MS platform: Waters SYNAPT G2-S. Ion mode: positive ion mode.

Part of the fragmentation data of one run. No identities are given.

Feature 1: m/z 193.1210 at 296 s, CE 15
107.0500 : 100 | 113.9632 : 70 | 121.0633 : 35 | 131.0848 : 43 | 135.0442 : 80 | 135.9613 : 25 | 144.1009 : 38 | 162.0588 : 27 | 179.0778 : 39

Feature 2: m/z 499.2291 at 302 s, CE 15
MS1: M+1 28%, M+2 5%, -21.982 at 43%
101.0865 : 1 | 111.1027 : 1 | 184.0731 : 1 | 218.7979 : 1 | 224.0286 : 1 | 227.1417 : 1 | 239.1073 : 1 | 241.1415 : 1 | 255.9461 : 1 | 275.0714 : 1 | 277.9262 : 1 | 294.0296 : 1 | 315.0341 : 1 | 317.2445 : 1 | 322.7845 : 1 | 325.0695 : 2 | 330.3297 : 1 | 350.1913 : 1 | 399.1173 : 1 | 400.2359 : 1 | 407.8800 : 1 | 408.2242 : 1 | 409.4131 : 1 | 412.8132 : 1 | 437.8526 : 1 | 441.4156 : 1 | 457.9301 : 1 | 499.2281 : 100

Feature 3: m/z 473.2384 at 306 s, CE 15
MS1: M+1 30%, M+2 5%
120.0802 : 6 | 123.0557 : 100 | 124.0526 : 5 | 124.0589 : 6 | 124.0765 : 12 | 138.0925 : 7 | 166.0826 : 5 | 166.0884 : 14 | 169.0618 : 35 | 170.0658 : 5 | 180.1024 : 66 | 181.1061 : 13 | 245.1636 : 16 | 305.1857 : 28 | 306.1953 : 9 | 411.2393 : 6 | 473.2388 : 5

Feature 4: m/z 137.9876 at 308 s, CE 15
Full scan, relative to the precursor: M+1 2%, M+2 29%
115.1869 : 100

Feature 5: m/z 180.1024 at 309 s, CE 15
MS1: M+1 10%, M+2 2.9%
102.0333 : 55 | 112.0740 : 82 | 136.0237 : 45 | 145.0074 : 61 | 145.0310 : 100 | 153.0699 : 67 | 168.0707 : 64 | 180.0998 : 48

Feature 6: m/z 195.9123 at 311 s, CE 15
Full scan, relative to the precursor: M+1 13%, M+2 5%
112.0189 : 100 | 121.0837 : 37 | 123.0711 : 29 | 128.0513 : 31 | 138.9528 : 46 | 141.0684 : 45 | 149.0240 : 39 | 152.0501 : 80 | 159.0297 : 39 | 174.9197 : 77

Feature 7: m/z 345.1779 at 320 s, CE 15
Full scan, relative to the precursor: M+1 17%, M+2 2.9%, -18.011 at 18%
107.0763 : 30 | 129.0708 : 94 | 130.0754 : 45 | 145.1006 : 45 | 149.0943 : 52 | 156.9040 : 35 | 159.1158 : 34 | 159.9837 : 28 | 181.1001 : 52 | 183.1166 : 58 | 192.0117 : 34 | 192.0927 : 37 | 200.1697 : 30 | 209.8729 : 38 | 225.0518 : 32 | 226.9017 : 91 | 253.1970 : 38 | 257.1509 : 35 | 269.9076 : 31 | 273.1670 : 100 | 283.9757 : 42 | 313.1748 : 52 | 313.3147 : 31 | 315.2006 : 39 | 327.1716 : 70 | 327.3717 : 37 | 328.1116 : 35 | 329.1861 : 39

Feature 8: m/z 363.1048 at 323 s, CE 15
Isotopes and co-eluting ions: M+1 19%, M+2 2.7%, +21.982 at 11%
107.0868 : 66 | 133.9820 : 32 | 150.0268 : 31 | 151.0753 : 39 | 154.0032 : 42 | 180.1026 : 39 | 189.0244 : 31 | 191.0309 : 31 | 191.9837 : 39 | 193.0303 : 58 | 197.9897 : 31 | 199.0316 : 39 | 226.0301 : 35 | 226.1694 : 58 | 232.8457 : 42 | 234.8678 : 34 | 244.9820 : 38 | 248.8324 : 49 | 249.1637 : 37 | 249.8312 : 63 | 273.1871 : 37 | 275.1965 : 46 | 277.0724 : 100 | 284.1202 : 83 | 285.1853 : 77 | 300.9808 : 31 | 317.1685 : 79 | 349.1943 : 55

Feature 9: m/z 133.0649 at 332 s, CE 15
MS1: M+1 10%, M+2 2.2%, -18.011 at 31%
108.0551 : 100

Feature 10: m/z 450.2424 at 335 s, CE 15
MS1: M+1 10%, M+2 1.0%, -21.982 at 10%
108.0837 : 8 | 111.9838 : 6 | 123.0794 : 8 | 126.9498 : 8 | 126.9684 : 11 | 151.0348 : 6 | 161.0673 : 7 | 191.9934 : 7 | 210.0716 : 12 | 217.0967 : 7 | 220.8852 : 7 | 232.0395 : 9 | 241.1597 : 17 | 245.0759 : 8 | 257.0876 : 6 | 272.9535 : 7 | 275.1589 : 27 | 277.1760 : 17 | 287.1279 : 8 | 313.8420 : 9 | 348.1068 : 7 | 349.7440 : 16 | 357.2882 : 7 | 359.9290 : 9 | 388.7844 : 11 | 412.2033 : 9 | 421.8339 : 8 | 450.2421 : 100

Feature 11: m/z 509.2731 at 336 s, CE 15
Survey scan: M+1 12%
111.9773 : 11 | 115.0032 : 12 | 134.0680 : 13 | 177.0885 : 12 | 185.0432 : 12 | 186.1390 : 11 | 194.0936 : 22 | 201.1637 : 10 | 212.1881 : 16 | 219.9456 : 24 | 243.9317 : 11 | 245.8455 : 11 | 259.0955 : 13 | 259.3215 : 10 | 260.0846 : 23 | 302.8606 : 13 | 314.1503 : 14 | 323.3075 : 10 | 337.1077 : 10 | 346.6512 : 25 | 389.7155 : 14 | 412.1105 : 17 | 430.3339 : 11 | 462.0216 : 14 | 467.0339 : 13 | 469.5719 : 13 | 477.0146 : 19 | 509.2699 : 100

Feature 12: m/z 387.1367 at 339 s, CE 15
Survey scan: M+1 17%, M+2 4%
108.0460 : 4 | 126.1266 : 7 | 149.0210 : 4 | 172.8705 : 5 | 183.0951 : 4 | 206.0558 : 5 | 211.1215 : 18 | 212.1278 : 5 | 213.1458 : 100 | 214.1474 : 12 | 216.0658 : 8 | 216.0742 : 8 | 218.7934 : 4 | 223.0994 : 5 | 230.7688 : 12 | 242.9754 : 5 | 244.0941 : 5 | 255.1557 : 5 | 267.1294 : 5 | 269.1063 : 10 | 311.1136 : 5 | 329.1220 : 4 | 349.8825 : 4
